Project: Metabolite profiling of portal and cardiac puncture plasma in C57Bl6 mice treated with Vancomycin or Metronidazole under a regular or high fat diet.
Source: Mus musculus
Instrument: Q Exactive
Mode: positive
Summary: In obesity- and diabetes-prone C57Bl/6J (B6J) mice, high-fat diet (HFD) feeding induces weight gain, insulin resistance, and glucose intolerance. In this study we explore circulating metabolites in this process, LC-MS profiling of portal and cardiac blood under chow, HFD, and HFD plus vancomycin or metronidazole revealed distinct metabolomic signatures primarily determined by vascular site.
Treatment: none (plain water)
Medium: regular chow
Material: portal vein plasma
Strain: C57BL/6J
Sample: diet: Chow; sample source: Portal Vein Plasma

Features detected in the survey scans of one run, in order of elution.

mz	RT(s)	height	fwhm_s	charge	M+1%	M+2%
205.154	658	5.8e5	5	-	-	-
167.012	659	8.8e5	12	-	-	-
79.021	662	3.0e6	2	-	-	-
171.148	662	5.7e5	5	-	-	-
125.985	663	8.8e5	5	-	-	-
75.100	663	4.3e5	1	-	-	-
242.640	666	2.2e6	6	2	24	-
118.085	666	1.9e5	2	-	-	-
206.054	667	1.8e5	12	1	10	-
102.127	667	2.2e6	3	-	-	-
171.148	669	5.9e5	13	-	-	-
79.021	669	2.9e6	2	-	-	-
298.185	669	1.8e5	9	-	-	-
79.021	670	3.0e6	1	-	-	-
125.985	671	9.0e5	13	-	-	-
139.122	672	2.2e5	34	-	-	-
167.012	672	8.0e5	2	-	-	-
102.127	674	2.3e6	6	-	-	-
167.012	674	8.7e5	12	-	-	-
79.021	675	2.9e6	3	-	-	-
79.021	676	2.9e6	3	-	-	-
129.101	676	2.8e6	6	1	6	-
79.021	677	2.6e6	2	-	-	-
102.127	679	2.2e6	6	-	-	-
125.985	679	8.4e5	3	-	-	-
132.101	679	2.2e5	30	-	-	-
214.646	680	3.3e5	5	2	25	-
130.085	680	3.9e5	6	-	-	-
102.127	681	2.1e6	9	-	-	-
129.101	681	6.8e5	3	-	-	-
135.101	682	2.4e5	15	-	-	-
167.012	685	7.6e5	1	-	-	-
171.148	687	5.8e5	4	-	-	-
158.026	687	1.2e6	80	-	-	-
79.021	689	2.8e6	5	-	-	-
75.099	689	4.8e5	6	-	-	-
179.127	691	2.3e6	5	2	18	-
357.247	691	8.4e5	5	-	-	-
79.021	693	2.5e6	1	-	-	-
79.021	693	2.8e6	1	-	-	-
102.127	693	2.2e6	8	-	-	-
171.112	695	1.8e5	5	-	-	-
135.101	696	2.3e5	28	-	-	-
167.012	696	7.8e5	11	-	-	-
79.021	696	2.8e6	4	-	-	-
139.122	697	2.2e5	70	-	-	-
79.021	697	2.7e6	2	-	-	-
167.012	697	7.8e5	11	-	-	-
171.148	697	5.9e5	18	-	-	-
132.101	698	2.1e5	34	-	-	-
79.021	700	2.7e6	3	-	-	-
79.021	703	2.7e6	6	-	-	-
125.985	706	8.9e5	15	-	-	-
185.127	707	5.1e5	5	2	20	-
79.021	708	2.4e6	1	-	-	-
171.148	708	5.5e5	3	-	-	-
167.012	709	8.1e5	4	-	-	-
79.021	713	2.8e6	3	-	-	-
167.012	713	7.6e5	2	-	-	-
171.148	713	5.7e5	4	-	-	-
118.064	713	1.9e5	68	-	-	-
146.164	715	2.0e6	125	-	-	-
79.021	716	2.7e6	2	-	-	-
167.012	718	7.2e5	4	-	-	-
171.148	718	5.7e5	5	-	-	-
100.075	718	2.0e5	116	-	-	-
79.021	719	2.7e6	3	-	-	-
135.101	720	2.2e5	7	-	-	-
79.021	725	2.6e6	3	-	-	-
167.012	726	7.0e5	5	-	-	-
125.985	727	7.9e5	16	-	-	-
163.132	729	7.0e5	12	-	-	-
79.021	730	2.7e6	4	-	-	-
102.127	730	2.1e6	29	-	-	-
167.012	730	7.6e5	5	-	-	-
171.148	730	5.8e5	8	-	-	-
79.021	732	2.6e6	1	-	-	-
171.148	733	5.6e5	4	-	-	-
125.985	733	8.2e5	7	-	-	-
171.148	736	5.6e5	3	-	-	-
167.012	737	7.1e5	3	-	-	-
171.148	738	5.7e5	6	-	-	-
79.021	739	2.8e6	2	-	-	-
79.021	741	2.8e6	2	-	-	-
163.132	742	7.0e5	21	-	-	-
167.012	742	7.3e5	9	-	-	-
75.100	742	4.0e5	1	-	-	-
171.148	746	6.1e5	7	-	-	-
79.021	748	2.6e6	3	-	-	-
167.012	749	7.1e5	5	-	-	-
79.021	750	2.7e6	2	-	-	-
167.012	751	6.9e5	2	-	-	-
125.985	751	7.8e5	86	-	-	-
79.021	753	2.8e6	3	-	-	-
167.012	753	7.3e5	14	-	-	-
171.148	753	5.7e5	5	-	-	-
79.021	757	2.6e6	3	-	-	-
102.127	757	2.0e6	56	-	-	-
182.984	758	9.7e5	71	-	-	-
171.148	762	5.8e5	10	-	-	-
79.021	763	2.6e6	5	-	-	-
100.075	765	1.8e5	26	-	-	-
163.132	766	7.0e5	13	-	-	-
158.026	767	1.3e6	102	-	-	-
163.132	769	7.2e5	31	-	-	-
79.021	772	2.4e6	2	-	-	-
320.603	772	4.0e5	6	2	30	-
79.021	774	2.5e6	2	-	-	-
279.684	774	2.2e5	8	1	10	-
132.101	774	2.0e5	60	-	-	-
171.148	774	6.0e5	5	-	-	-
79.021	779	2.6e6	3	-	-	-
79.021	781	2.7e6	4	-	-	-
167.012	781	6.7e5	4	-	-	-
171.148	781	5.5e5	3	-	-	-
100.075	785	1.9e5	39	-	-	-
79.021	786	2.5e6	3	-	-	-
171.148	786	6.1e5	5	-	-	-
79.021	787	2.4e6	1	-	-	-
167.012	788	6.6e5	31	-	-	-
79.021	789	2.5e6	3	-	-	-
171.148	790	5.9e5	10	-	-	-
75.099	790	4.2e5	6	-	-	-
79.021	791	2.4e6	3	-	-	-
79.021	792	2.4e6	3	-	-	-
79.021	796	2.4e6	3	-	-	-
132.101	797	2.0e5	34	-	-	-
79.021	798	2.4e6	1	-	-	-
151.625	798	2.7e5	6	2	20	-
79.021	799	2.2e6	2	-	-	-
163.132	799	7.1e5	6	-	-	-
79.021	799	2.5e6	3	-	-	-
79.021	803	2.0e6	1	-	-	-
79.021	804	2.4e6	5	-	-	-
171.148	804	5.5e5	9	-	-	-
118.064	806	2.0e5	126	-	-	-
171.148	808	5.6e5	2	-	-	-
135.101	809	2.4e5	87	-	-	-
135.101	812	2.4e5	3	-	-	-
171.148	813	5.3e5	1	-	-	-
79.021	813	2.3e6	1	-	-	-
102.127	814	1.9e6	8	-	-	-
167.012	814	6.1e5	5	-	-	-
171.148	815	5.6e5	3	-	-	-
171.148	817	5.1e5	1	-	-	-
79.021	818	2.3e6	5	-	-	-
171.148	818	5.2e5	2	-	-	-
102.127	821	1.8e6	2	-	-	-
79.021	822	2.3e6	2	-	-	-
167.012	822	6.4e5	20	-	-	-
135.101	823	2.5e5	23	-	-	-
171.148	823	5.4e5	4	-	-	-
171.148	826	5.5e5	10	-	-	-
129.101	827	2.9e5	2	-	-	-
79.021	827	2.2e6	4	-	-	-
102.127	828	1.9e6	6	-	-	-
75.099	829	3.7e5	2	-	-	-
129.101	830	5.8e5	5	1	7	-
79.021	831	2.0e6	2	-	-	-
171.148	836	5.7e5	2	-	-	-
75.100	837	3.5e5	1	-	-	-
125.985	838	6.9e5	5	-	-	-
171.148	838	5.2e5	2	-	-	-
102.127	839	1.9e6	13	-	-	-
171.148	839	5.6e5	4	-	-	-
79.021	841	2.1e6	4	-	-	-
79.021	843	2.3e6	1	-	-	-
125.985	844	7.0e5	6	-	-	-
167.012	844	6.9e5	14	-	-	-
79.021	844	2.2e6	3	-	-	-
214.078	845	1.9e5	21	-	-	-
102.127	845	1.8e6	9	-	-	-
125.985	846	7.2e5	15	-	-	-
163.132	853	7.3e5	56	-	-	-
171.148	854	5.4e5	5	-	-	-
171.148	859	5.4e5	4	-	-	-
171.148	862	5.2e5	2	-	-	-
163.132	862	7.1e5	5	-	-	-
79.021	865	2.0e6	2	-	-	-
171.148	868	5.6e5	16	-	-	-
79.021	869	2.1e6	10	-	-	-
163.132	870	7.1e5	29	-	-	-
102.127	874	2.0e6	54	-	-	-
167.012	874	6.8e5	43	-	-	-
135.101	879	2.4e5	63	-	-	-
171.148	881	5.1e5	1	-	-	-
79.021	881	2.1e6	1	-	-	-
171.148	883	5.0e5	4	-	-	-
125.985	886	7.1e5	36	-	-	-
171.148	886	5.4e5	5	-	-	-
79.021	889	2.0e6	1	-	-	-
79.021	892	2.0e6	12	-	-	-
182.984	893	1.4e6	181	-	-	-
171.148	893	5.3e5	5	-	-	-
118.064	894	1.9e5	23	-	-	-
100.075	895	1.9e5	28	-	-	-
167.012	895	6.6e5	14	-	-	-
126.054	896	2.4e5	308	-	-	-
171.148	897	5.0e5	3	-	-	-
125.985	897	6.6e5	2	-	-	-
